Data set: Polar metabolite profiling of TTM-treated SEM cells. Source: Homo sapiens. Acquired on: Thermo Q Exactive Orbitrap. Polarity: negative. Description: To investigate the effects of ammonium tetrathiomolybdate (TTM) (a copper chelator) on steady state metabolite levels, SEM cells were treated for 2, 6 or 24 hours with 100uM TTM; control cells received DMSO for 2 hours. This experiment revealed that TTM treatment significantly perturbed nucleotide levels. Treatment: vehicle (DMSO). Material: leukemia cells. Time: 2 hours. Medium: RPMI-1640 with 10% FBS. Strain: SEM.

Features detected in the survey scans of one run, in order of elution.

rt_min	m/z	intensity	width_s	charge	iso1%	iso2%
12.66	275.040	2.8e6	31	1	12	-
12.66	321.046	1.8e6	47	1	14	-
12.66	304.031	1.3e6	15	1	11	-
12.66	260.041	6.1e5	19	-	-	-
12.66	378.048	5.6e5	38	-	-	-
12.66	198.040	4.9e5	70	-	-	-
12.66	269.030	4.7e5	34	-	-	-
12.66	295.885	3.8e5	37	-	-	-
12.66	381.067	3.2e5	79	-	-	-
12.68	317.051	3.3e6	20	-	-	-
12.68	219.014	3.1e6	14	1	9	-
12.68	313.003	2.4e6	155	-	-	-
12.68	300.036	8.5e5	63	-	-	-
12.68	405.067	6.6e5	56	-	-	-
12.68	331.066	4.5e5	31	-	-	-
12.68	283.045	3.0e5	31	-	-	-
12.68	141.019	3.0e5	134	-	-	-
12.68	267.014	3.0e5	110	-	-	-
12.68	142.998	2.9e5	15	-	-	-
12.68	297.882	2.4e5	60	-	-	-
12.68	135.045	2.0e5	63	-	-	-
12.68	298.056	2.0e5	60	-	-	-
12.69	240.014	2.5e6	14	1	9	-
12.69	299.040	7.2e5	87	-	-	-
12.69	152.035	4.0e5	41	-	-	-
12.69	139.040	3.7e5	17	-	-	-
12.69	196.025	3.4e5	24	-	-	-
12.71	233.030	1.3e6	80	1	10	-
12.71	171.030	5.4e5	53	-	-	-
12.71	139.003	2.5e5	146	-	-	-
12.71	285.061	2.5e5	34	-	-	-
12.73	521.982	2.0e6	25	-	-	-
12.73	318.054	4.1e5	18	-	-	-
12.73	228.998	3.9e5	15	-	-	-
12.73	310.049	3.7e5	31	-	-	-
12.73	143.035	2.9e5	87	-	-	-
12.73	354.047	2.7e5	65	-	-	-
12.73	341.051	2.7e5	77	-	-	-
12.73	126.019	2.4e5	87	-	-	-
12.73	402.067	2.3e5	84	-	-	-
12.73	313.056	2.0e5	70	-	-	-
12.75	268.009	7.1e5	73	-	-	-
12.75	416.083	3.5e5	25	-	-	-
12.75	271.472	2.2e5	25	-	-	-
12.77	252.998	4.4e5	19	-	-	-
12.79	338.044	2.3e6	17	-	-	-
12.79	265.019	1.0e6	24	-	-	-
12.79	543.950	7.6e5	22	1	26	-
12.79	185.009	3.2e5	40	-	-	-
12.79	522.986	2.5e5	21	-	-	-
12.81	191.008	5.6e5	13	-	-	-
12.83	364.990	2.0e6	5	-	-	-
12.83	353.053	8.1e5	5	-	-	-
12.83	427.052	5.2e5	5	-	-	-
12.83	397.042	5.2e5	7	-	-	-
12.83	130.998	2.1e5	14	-	-	-
12.83	380.054	1.9e5	12	-	-	-
12.85	309.046	3.3e6	28	-	-	-
12.85	87.009	1.8e6	15	-	-	-
12.85	112.988	1.5e6	12	-	-	-
12.85	276.072	1.2e6	17	-	-	-
12.85	320.062	1.0e6	19	1	12	-
12.85	339.046	5.8e5	15	-	-	-
12.85	396.970	3.6e5	44	-	-	-
12.85	506.082	2.3e5	25	-	-	-
12.85	344.062	2.2e5	94	-	-	-
12.87	145.014	3.2e6	19	1	6	-
12.87	391.051	2.0e6	34	-	-	-
12.87	371.025	1.4e6	21	1	18	-
12.87	170.993	1.1e6	14	-	-	-
12.87	295.030	7.0e5	32	-	-	-
12.87	340.030	5.2e5	24	-	-	-
12.87	228.014	3.8e5	25	-	-	-
12.87	477.068	2.6e5	9	-	-	-
12.87	90.971	2.0e5	348	-	-	-
12.89	301.020	2.5e6	46	1	14	-
12.89	379.051	8.4e5	50	-	-	-
12.89	507.079	6.7e5	17	-	-	-
12.89	371.062	2.9e5	58	-	-	-
12.95	579.027	2.6e5	15	-	-	-
12.95	109.040	2.2e5	13	-	-	-
12.97	353.036	1.0e6	18	-	-	-
12.99	255.014	5.4e5	77	-	-	-
12.99	177.040	4.6e5	12	-	-	-
12.99	213.040	3.3e5	35	-	-	-
12.99	136.040	3.2e5	69	-	-	-
12.99	292.038	2.0e5	43	-	-	-
12.99	169.050	1.9e5	46	-	-	-
13.01	254.030	1.0e6	17	-	-	-
13.01	341.015	9.1e5	18	1	16	-
13.01	224.020	4.5e5	71	-	-	-
13.01	325.041	4.5e5	69	-	-	-
13.01	312.035	3.2e5	133	-	-	-
13.01	435.078	3.1e5	113	-	-	-
13.01	311.040	3.1e5	72	-	-	-
13.01	392.055	3.1e5	25	-	-	-
13.01	451.073	3.0e5	83	-	-	-
13.01	414.067	2.7e5	17	-	-	-
13.01	262.056	2.2e5	14	-	-	-
13.01	256.009	2.1e5	22	-	-	-
13.01	439.073	2.0e5	111	-	-	-
13.01	326.051	1.9e5	122	-	-	-
13.03	271.009	1.6e6	22	1	12	-
13.03	333.046	1.4e6	132	1	15	-
13.03	180.030	4.7e5	28	-	-	-
13.03	322.041	4.0e5	25	-	-	-
13.03	350.035	3.8e5	14	-	-	-
13.03	475.072	2.9e5	98	-	-	-
13.03	321.966	2.4e5	32	-	-	-
13.03	430.062	2.2e5	61	-	-	-
13.05	243.014	1.0e6	49	-	-	-
13.05	347.062	8.5e5	81	1	14	-
13.05	85.999	5.7e5	361	-	-	-
13.05	306.046	5.0e5	73	-	-	-
13.05	232.009	4.8e5	21	-	-	-
13.05	239.019	3.7e5	190	-	-	-
13.05	397.062	2.2e5	76	-	-	-
13.05	280.039	2.0e5	46	-	-	-
13.07	225.999	6.1e5	15	-	-	-
13.07	297.025	5.0e5	128	-	-	-
13.07	183.029	3.7e5	21	-	-	-
13.07	296.041	2.4e5	98	-	-	-
13.07	154.942	2.4e5	123	-	-	-
13.07	124.004	2.0e5	79	-	-	-
13.09	313.997	2.7e5	9	-	-	-
13.11	189.040	5.6e5	19	-	-	-
13.13	232.046	1.2e6	15	-	-	-
13.13	283.009	3.5e5	66	-	-	-
13.15	261.025	3.1e6	19	1	10	-
13.15	235.009	2.6e6	19	1	8	-
13.15	276.036	1.8e6	15	-	-	-
13.19	215.019	9.3e5	19	-	-	-
13.19	115.040	8.6e5	51	-	-	-
13.19	164.028	2.7e5	30	-	-	-
13.23	158.993	2.8e5	17	-	-	-
13.25	187.966	2.4e6	17	1	6	5
13.27	204.999	1.4e6	17	-	-	-
13.27	143.976	1.1e6	15	-	-	-
13.27	169.014	5.7e5	76	-	-	-
13.27	204.015	4.8e5	13	-	-	-
13.27	415.051	3.4e5	103	-	-	-
13.27	314.999	2.3e5	32	-	-	-
13.29	393.067	1.4e6	18	1	11	-
13.29	213.004	1.2e6	26	-	-	-
13.29	132.030	5.2e5	15	-	-	-
13.29	297.036	2.5e5	19	-	-	-
13.29	174.040	2.3e5	20	-	-	-
13.29	130.014	2.1e5	21	-	-	-
13.35	218.030	2.4e5	24	-	-	-
13.37	270.025	8.7e5	39	-	-	-
13.37	228.998	7.4e5	17	-	-	-
13.37	201.999	3.5e5	15	-	-	-
13.37	149.009	2.6e5	38	-	-	-
13.37	388.051	2.6e5	71	-	-	-
13.39	315.035	1.5e6	43	1	12	-
13.39	370.041	5.7e5	22	-	-	-
13.39	350.036	4.3e5	18	-	-	-
13.46	174.988	6.1e5	13	-	-	-
13.46	394.061	4.6e5	19	-	-	-
13.46	400.051	2.8e5	92	-	-	-
13.46	262.020	2.7e5	30	-	-	-
13.46	304.039	2.2e5	40	-	-	-
13.48	316.031	8.5e5	27	-	-	-
13.48	449.057	3.9e5	81	-	-	-
13.48	286.020	3.6e5	47	-	-	-
13.48	364.051	3.3e5	30	-	-	-
13.48	369.046	2.7e5	102	-	-	-
13.48	463.072	2.6e5	108	-	-	-
13.48	178.992	2.5e5	267	-	-	-
13.50	265.019	2.1e6	15	1	12	-
13.50	153.019	5.1e5	144	-	-	-
13.50	328.030	2.9e5	82	-	-	-
13.50	281.030	2.8e5	54	-	-	-
13.50	281.051	2.3e5	18	-	-	-
13.50	457.061	1.9e5	97	-	-	-
13.52	187.024	2.3e6	18	1	7	-
13.52	359.025	1.4e6	34	1	13	-
13.52	403.051	8.4e5	63	-	-	-
13.52	227.019	7.7e5	33	-	-	-
13.52	327.035	6.7e5	91	-	-	-
13.52	137.024	3.5e5	83	-	-	-
13.52	251.040	3.3e5	20	-	-	-
13.52	118.004	2.0e5	156	-	-	-
13.52	429.067	1.9e5	96	-	-	-
13.54	225.004	2.2e6	25	1	12	-
13.54	331.030	2.1e6	27	1	13	-
13.54	181.014	1.2e6	75	1	9	-
13.54	166.014	1.2e6	19	-	-	-
13.54	361.041	9.8e5	82	-	-	-
13.54	175.024	8.4e5	22	-	-	-
13.54	343.030	8.1e5	79	-	-	-
13.54	433.062	5.4e5	103	-	-	-
13.54	407.047	3.9e5	72	-	-	-
13.54	376.051	2.7e5	30	-	-	-
13.54	443.046	2.5e5	98	-	-	-
13.56	210.004	2.1e6	15	1	10	-
13.56	122.024	6.1e5	28	-	-	-
13.56	383.025	4.9e5	19	-	-	-
13.58	173.009	4.9e5	63	-	-	-
13.58	292.030	4.2e5	40	-	-	-
